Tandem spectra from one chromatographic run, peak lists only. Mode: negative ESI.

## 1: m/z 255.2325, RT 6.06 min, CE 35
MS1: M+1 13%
strong (>30%): 255.2328

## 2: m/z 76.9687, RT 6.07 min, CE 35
strong (>30%): 76.9688
weak (<5%): 59.9840 59.9660

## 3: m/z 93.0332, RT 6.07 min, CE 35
strong (>30%): 93.0333
weak (<5%): 74.9895 73.0103 70.0867 66.0337 65.9973 65.0384 65.0132 55.9613

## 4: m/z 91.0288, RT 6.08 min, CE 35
strong (>30%): 91.0289
medium (5-30%): 74.9895 59.0126 50.0024
weak (<5%): 75.9609 65.0133 64.0180 61.0814 59.9660

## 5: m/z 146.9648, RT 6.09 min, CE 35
strong (>30%): 61.9871
weak (<5%): 146.9652

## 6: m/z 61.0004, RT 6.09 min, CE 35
strong (>30%): 60.9919

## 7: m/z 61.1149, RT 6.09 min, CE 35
strong (>30%): 60.9919

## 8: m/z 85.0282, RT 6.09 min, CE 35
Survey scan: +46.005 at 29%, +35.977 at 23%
strong (>30%): 85.0283 68.9550
medium (5-30%): 83.1112

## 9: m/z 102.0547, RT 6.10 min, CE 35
strong (>30%): 102.0548 73.0283 61.9871
medium (5-30%): 58.9284

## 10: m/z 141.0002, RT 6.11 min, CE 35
strong (>30%): 141.0006 74.9926 63.9612
medium (5-30%): 135.9204 78.1014

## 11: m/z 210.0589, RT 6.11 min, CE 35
strong (>30%): 61.9871
medium (5-30%): 210.0589 156.0116 141.0005
weak (<5%): 64.9690 63.9612

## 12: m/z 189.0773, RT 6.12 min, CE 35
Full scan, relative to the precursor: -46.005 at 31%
strong (>30%): 189.0768 147.0663 61.9871 56.9945
medium (5-30%): 142.9098 125.0157 106.0396 103.0581 83.0489 82.0398 75.9919 65.0132 59.9840 50.0572

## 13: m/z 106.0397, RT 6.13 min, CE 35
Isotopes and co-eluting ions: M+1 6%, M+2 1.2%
strong (>30%): 106.0398
medium (5-30%): 65.0133 64.0180
weak (<5%): 100.9596 85.0877 75.8843 59.9953 59.0243

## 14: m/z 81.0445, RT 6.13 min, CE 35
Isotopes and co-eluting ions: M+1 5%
strong (>30%): 81.0445
medium (5-30%): 65.0133
weak (<5%): 64.0180 56.9949

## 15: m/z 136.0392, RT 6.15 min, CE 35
strong (>30%): 136.0394 118.0400 109.9409 96.0318 92.0493 91.9345 88.0645 67.0289 65.0134 58.8875

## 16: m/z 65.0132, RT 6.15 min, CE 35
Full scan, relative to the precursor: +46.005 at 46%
strong (>30%): 65.0133
weak (<5%): 64.9884 64.9690 64.0054 63.9612

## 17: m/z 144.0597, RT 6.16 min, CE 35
strong (>30%): 144.0557
medium (5-30%): 137.8482 118.0399 113.0867 111.8507 99.9247 99.0664 89.9024 86.0630 83.9899 65.9973 65.0133

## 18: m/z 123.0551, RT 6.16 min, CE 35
strong (>30%): 123.0553 81.0446
medium (5-30%): 117.1456 82.0285 74.8871 65.0133 64.0181 60.9919 59.9843 58.0287 56.9947 54.9130

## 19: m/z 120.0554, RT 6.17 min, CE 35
strong (>30%): 120.0555
medium (5-30%): 79.0288 61.9871
weak (<5%): 85.0688 73.0176 65.9972

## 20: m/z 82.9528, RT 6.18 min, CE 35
strong (>30%): 82.9529
medium (5-30%): 66.9580

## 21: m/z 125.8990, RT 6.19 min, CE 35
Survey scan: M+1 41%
strong (>30%): 125.8987
weak (<5%): 111.3633 98.9760 79.2391 79.1208 70.6583 69.4426 69.3676 56.7300

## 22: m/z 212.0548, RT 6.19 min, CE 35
strong (>30%): 148.1122 146.0965 141.0005 64.9690 63.9612
medium (5-30%): 156.0115 136.0427 92.0493
weak (<5%): 134.0270 93.0334

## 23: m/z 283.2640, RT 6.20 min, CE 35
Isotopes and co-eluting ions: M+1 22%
strong (>30%): 283.2641

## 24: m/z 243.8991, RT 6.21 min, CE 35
strong (>30%): 61.9871
medium (5-30%): 243.8990 197.9058
weak (<5%): 151.9125 136.1082 75.9632 63.9854

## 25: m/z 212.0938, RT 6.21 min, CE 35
strong (>30%): 148.1122 146.0965 141.0005 64.9690 63.9612
medium (5-30%): 156.0114 136.0427 92.0493
weak (<5%): 134.0271 93.0334

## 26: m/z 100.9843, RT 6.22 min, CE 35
strong (>30%): 74.9925 73.0552 69.9431 60.9920 58.0286 56.9945

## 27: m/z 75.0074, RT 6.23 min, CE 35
strong (>30%): 75.0075 59.9660
medium (5-30%): 72.2113 70.3299 69.2203 55.3563
weak (<5%): 71.6748 57.6052 51.0923

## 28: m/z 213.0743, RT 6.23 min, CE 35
strong (>30%): 213.0779
medium (5-30%): 149.1155 147.0998 142.0041 64.9690 63.9612
weak (<5%): 157.0152 148.1122 141.0005 137.0463 136.0427 93.0527 92.0493 65.9684

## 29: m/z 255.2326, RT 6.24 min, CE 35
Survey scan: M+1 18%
strong (>30%): 255.2328

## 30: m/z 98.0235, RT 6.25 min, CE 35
strong (>30%): 98.0235
medium (5-30%): 79.0891 78.9784 78.9309 70.0285 62.8913

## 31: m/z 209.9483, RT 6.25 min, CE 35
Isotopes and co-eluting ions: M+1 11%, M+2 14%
strong (>30%): 209.9485 61.9871
medium (5-30%): 156.0116 141.0006
weak (<5%): 92.0493 64.9690 63.9612

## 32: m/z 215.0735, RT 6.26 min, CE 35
strong (>30%): 215.0736
medium (5-30%): 149.1155 147.0999 143.9998 66.9648 65.9570
weak (<5%): 159.0108 158.0072 144.0081 142.9964 139.0419 138.0384 93.0527 92.0492

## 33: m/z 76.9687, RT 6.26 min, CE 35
strong (>30%): 76.9688
weak (<5%): 59.9841 59.9660

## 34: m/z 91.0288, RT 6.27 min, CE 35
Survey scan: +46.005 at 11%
strong (>30%): 91.0289 74.9895
medium (5-30%): 75.9610 59.0126 50.0024
weak (<5%): 72.9918 69.0503 65.0133 64.0181 64.0054 59.9661

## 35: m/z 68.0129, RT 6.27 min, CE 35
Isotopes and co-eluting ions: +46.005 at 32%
strong (>30%): 68.0129 50.0024
weak (<5%): 65.9972 59.1530 57.2352 55.2316

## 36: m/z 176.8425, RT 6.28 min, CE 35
strong (>30%): 176.8424
weak (<5%): 135.0664 108.0554 106.0653 106.0401 86.9215 82.0398 79.9561 78.9177 78.0247 73.0283 60.9608 53.0654 50.0198

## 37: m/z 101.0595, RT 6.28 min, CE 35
strong (>30%): 101.0596
medium (5-30%): 74.9925 73.0282 61.9871 60.9919 58.0286 56.9946 54.9300

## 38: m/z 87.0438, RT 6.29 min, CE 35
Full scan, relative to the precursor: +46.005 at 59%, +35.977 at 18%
strong (>30%): 87.0438
weak (<5%): 64.2328 64.1431 63.6965 57.7248 56.9288 56.8645 56.7331

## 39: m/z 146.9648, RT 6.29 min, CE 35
strong (>30%): 61.9871
weak (<5%): 119.0239

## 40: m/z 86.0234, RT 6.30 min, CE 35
strong (>30%): 86.0234
medium (5-30%): 69.0698 67.1986 63.6589 63.4785 59.5773

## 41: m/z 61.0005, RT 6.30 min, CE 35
strong (>30%): 60.9919

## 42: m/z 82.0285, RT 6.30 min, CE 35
strong (>30%): 82.0286
medium (5-30%): 66.0165 66.0085 65.9973 64.0180
weak (<5%): 68.0591 66.9579 53.0581

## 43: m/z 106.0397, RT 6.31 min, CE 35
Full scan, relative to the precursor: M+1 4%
strong (>30%): 106.0399
medium (5-30%): 65.0133 64.0180
weak (<5%): 93.9649 68.0443 59.9953 54.8924

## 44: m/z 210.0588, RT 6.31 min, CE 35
strong (>30%): 210.0589 61.9871
medium (5-30%): 156.0116 141.0005
weak (<5%): 92.0493 64.9690 63.9612

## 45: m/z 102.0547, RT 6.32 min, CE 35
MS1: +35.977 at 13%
strong (>30%): 102.0547 73.0282 61.9871
medium (5-30%): 71.0071

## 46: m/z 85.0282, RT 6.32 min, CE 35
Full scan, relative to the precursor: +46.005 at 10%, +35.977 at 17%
strong (>30%): 85.0282 68.9550

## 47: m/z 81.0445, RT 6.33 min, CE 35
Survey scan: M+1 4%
strong (>30%): 81.0445
medium (5-30%): 65.0133 64.0180

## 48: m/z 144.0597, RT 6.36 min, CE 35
strong (>30%): 135.9162 99.9245 87.9394
medium (5-30%): 102.0992 68.0170

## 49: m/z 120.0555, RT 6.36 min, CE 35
strong (>30%): 120.0555
medium (5-30%): 79.0288 61.9872
weak (<5%): 106.0400 103.9188 78.9821 78.9577 65.0133 53.8990

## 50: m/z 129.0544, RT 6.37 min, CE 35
strong (>30%): 85.0282 84.9581 57.0247

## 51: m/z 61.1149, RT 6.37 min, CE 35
strong (>30%): 60.9919

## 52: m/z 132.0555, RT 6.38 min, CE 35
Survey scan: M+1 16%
strong (>30%): 132.0556 105.0445 91.0289 67.0289
medium (5-30%): 93.0000 81.0445 77.0132 73.0060 65.0132

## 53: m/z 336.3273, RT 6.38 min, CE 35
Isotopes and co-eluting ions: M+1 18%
strong (>30%): 336.3273
weak (<5%): 318.8891 271.8521 220.2439 220.2325 61.9870 59.0312 58.0285

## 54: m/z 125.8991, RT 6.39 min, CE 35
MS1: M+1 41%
strong (>30%): 125.8987
weak (<5%): 103.0844 86.9534 63.9478

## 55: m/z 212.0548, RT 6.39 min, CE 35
strong (>30%): 148.1122 146.0965 141.0005 64.9690 63.9612
medium (5-30%): 156.0115 136.0427 92.0493
weak (<5%): 134.0269 93.0333

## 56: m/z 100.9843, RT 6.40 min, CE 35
strong (>30%): 91.8864 74.9926 72.9735 60.9919 59.0379 58.9862 58.0286 56.9946
medium (5-30%): 59.0659

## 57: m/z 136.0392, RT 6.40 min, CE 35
strong (>30%): 118.0400 116.1151 116.0608 94.0398 92.0493 83.9579 63.9614 52.0175

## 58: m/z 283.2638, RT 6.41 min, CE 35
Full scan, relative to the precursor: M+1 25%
strong (>30%): 283.2642

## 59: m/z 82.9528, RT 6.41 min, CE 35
strong (>30%): 82.9529
medium (5-30%): 66.9580

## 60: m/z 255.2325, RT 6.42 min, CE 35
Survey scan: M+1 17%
strong (>30%): 255.2328

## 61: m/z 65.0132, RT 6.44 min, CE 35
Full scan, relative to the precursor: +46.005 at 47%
strong (>30%): 65.0133
weak (<5%): 60.9510 52.9927

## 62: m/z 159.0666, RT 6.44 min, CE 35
strong (>30%): 159.0665 78.9176 61.9872
medium (5-30%): 132.0558 118.9410 118.0397 115.0753 113.0963 113.0233 106.0398 97.0281 93.0527 74.9925 65.0133

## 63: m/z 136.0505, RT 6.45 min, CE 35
strong (>30%): 136.0505 78.9573 65.0133

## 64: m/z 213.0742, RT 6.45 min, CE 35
strong (>30%): 213.0781
medium (5-30%): 149.1156 147.0999 64.9690 63.9612
weak (<5%): 157.0153 148.1122 142.0042 141.0006 137.0462 136.0428 93.0527 92.0493 65.9684

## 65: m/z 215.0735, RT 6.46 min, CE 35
strong (>30%): 215.0735
medium (5-30%): 149.1154 147.0998 144.0080 66.9648 65.9570
weak (<5%): 159.0106 158.0072 143.9997 142.9963 139.0419 138.0385 93.0526 92.0492

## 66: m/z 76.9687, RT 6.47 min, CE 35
strong (>30%): 76.9688
weak (<5%): 59.9840 59.9660

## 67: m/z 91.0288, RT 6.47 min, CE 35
strong (>30%): 91.0289
medium (5-30%): 74.9895 50.0024
weak (<5%): 75.9609 73.9438 65.0133 64.0180 61.9301 59.9661 59.0126 51.9992

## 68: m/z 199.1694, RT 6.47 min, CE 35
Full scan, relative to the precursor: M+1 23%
strong (>30%): 199.1698
medium (5-30%): 61.9872
weak (<5%): 180.0247 172.9763 172.0620 155.0705 74.9925 74.0114

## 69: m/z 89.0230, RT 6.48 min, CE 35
strong (>30%): 89.0231
weak (<5%): 87.0074 86.9164 71.0126 62.0024

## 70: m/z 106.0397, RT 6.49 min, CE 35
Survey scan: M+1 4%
strong (>30%): 106.0399
medium (5-30%): 65.0133 64.0180
weak (<5%): 59.9953

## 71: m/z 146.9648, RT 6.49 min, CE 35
strong (>30%): 61.9871
weak (<5%): 105.0445

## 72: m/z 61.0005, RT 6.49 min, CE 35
strong (>30%): 60.9918

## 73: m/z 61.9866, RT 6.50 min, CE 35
strong (>30%): 61.9871

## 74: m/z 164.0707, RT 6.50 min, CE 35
strong (>30%): 164.0709 147.0441 72.0079
medium (5-30%): 120.0443 61.9871
weak (<5%): 122.0714 122.0349 121.0284 105.0445 91.0541 82.0398 81.0446 78.9176 66.0085

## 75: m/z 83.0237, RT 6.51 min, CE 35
strong (>30%): 83.0238
medium (5-30%): 66.9580
weak (<5%): 68.0004

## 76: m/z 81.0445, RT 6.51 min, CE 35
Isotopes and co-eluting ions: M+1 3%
strong (>30%): 81.0445
medium (5-30%): 65.0133 64.0181

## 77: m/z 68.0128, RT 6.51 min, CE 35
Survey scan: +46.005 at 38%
strong (>30%): 68.0129 50.0024
weak (<5%): 65.9973 64.3955 61.1152 53.8898 50.2940

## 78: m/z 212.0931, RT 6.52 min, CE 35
strong (>30%): 148.1122 146.0966 141.0006 92.0493 64.9690 63.9612
medium (5-30%): 156.0116 136.0427
weak (<5%): 134.0270 93.0334

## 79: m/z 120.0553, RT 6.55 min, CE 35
strong (>30%): 120.0555
medium (5-30%): 79.0288 61.9871
weak (<5%): 108.1440 65.0133 51.0286

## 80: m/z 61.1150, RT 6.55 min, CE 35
strong (>30%): 60.9918

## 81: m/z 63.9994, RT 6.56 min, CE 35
strong (>30%): 63.9914
medium (5-30%): 63.9995
weak (<5%): 63.9612

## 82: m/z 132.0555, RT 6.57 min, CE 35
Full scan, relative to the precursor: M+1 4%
strong (>30%): 132.0556 91.0289 67.0289
medium (5-30%): 105.0446 93.0000 81.0446 77.0134 72.9642 65.0133 64.0180 50.0025
weak (<5%): 62.0795

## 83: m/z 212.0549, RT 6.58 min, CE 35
strong (>30%): 148.1122 146.0965 141.0005 64.9690 63.9612
medium (5-30%): 156.0115 136.0427 92.0493
weak (<5%): 134.0270 93.0333

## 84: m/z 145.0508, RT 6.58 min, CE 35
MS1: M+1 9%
strong (>30%): 145.0505 118.0398
medium (5-30%): 99.0803 96.9037 83.9376 82.9829

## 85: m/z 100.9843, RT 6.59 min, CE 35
strong (>30%): 76.9290 74.9926 66.9267 60.9919 58.0286 56.9945

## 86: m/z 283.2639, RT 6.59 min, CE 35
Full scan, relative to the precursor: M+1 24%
strong (>30%): 283.2641
weak (<5%): 216.4030

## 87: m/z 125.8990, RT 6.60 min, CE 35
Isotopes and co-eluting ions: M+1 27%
strong (>30%): 125.8986
weak (<5%): 113.0015 76.9676 57.9794

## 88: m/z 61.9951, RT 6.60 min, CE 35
strong (>30%): 61.9871
medium (5-30%): 61.9951

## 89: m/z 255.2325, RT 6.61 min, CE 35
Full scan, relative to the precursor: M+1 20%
strong (>30%): 255.2329

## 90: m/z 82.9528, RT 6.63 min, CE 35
strong (>30%): 82.9529
medium (5-30%): 66.9580

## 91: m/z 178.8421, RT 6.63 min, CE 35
strong (>30%): 178.8412
weak (<5%): 140.9775 135.0442 135.0302 80.9156 78.9176 61.9872 56.9947

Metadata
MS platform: Q Exactive
Material: marine particulate matter on filter
Dose: 90 nM
Latitude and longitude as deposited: 48.15 N, 123.01 W
Treatment: 13C7,15N-labelled homarine
Setting: Puget Sound seawater, 8 m depth, summer
Method: HILIC negative mode DDA
Time: 6 hours
Project: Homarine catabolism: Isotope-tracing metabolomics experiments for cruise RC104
